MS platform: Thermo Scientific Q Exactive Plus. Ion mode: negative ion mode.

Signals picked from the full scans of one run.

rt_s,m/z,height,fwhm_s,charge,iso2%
50,297.0831,2.5e5,5,-,-
50,329.1097,2.4e5,5,-,-
50,437.1414,2.4e5,7,-,-
50,305.0636,2.4e5,5,-,-
50,319.0792,2.3e5,4,-,-
50,225.0077,2.0e5,5,-,-
50,459.1367,1.9e5,5,-,-
50,269.0882,1.7e5,7,-,-
50,99.0088,1.5e5,10,-,-
51,221.0669,9.4e5,5,-,-
51,204.0878,9.4e5,3,-,-
51,306.0833,9.0e5,2,-,-
51,665.2509,8.9e5,3,-,-
51,219.0512,8.8e5,2,-,-
51,419.1308,8.8e5,3,-,-
51,160.0439,8.6e5,2,-,-
51,337.0783,8.6e5,3,-,-
51,221.0305,8.6e5,3,-,-
51,229.0831,8.4e5,3,-,-
51,235.0461,8.3e5,3,-,-
51,648.2010,8.2e5,2,-,-
51,111.0087,8.2e5,2,-,-
51,152.0354,8.0e5,2,-,-
51,243.0988,7.9e5,2,-,-
51,382.1359,7.9e5,3,-,-
51,260.0779,7.8e5,2,-,-
51,285.0731,7.5e5,2,-,-
51,251.0777,7.1e5,4,-,-
51,362.1206,7.0e5,4,-,-
51,155.0099,7.0e5,2,-,-
51,197.0091,6.9e5,2,-,-
51,217.0357,6.8e5,3,-,-
51,175.0613,6.8e5,6,-,-
51,246.0621,6.7e5,2,-,-
51,346.1258,6.6e5,2,-,-
51,232.0464,6.6e5,2,-,-
51,249.0254,6.5e5,2,-,-
51,180.0338,6.5e5,2,-,-
51,335.0645,6.2e5,2,-,-
51,234.0621,5.8e5,3,-,-
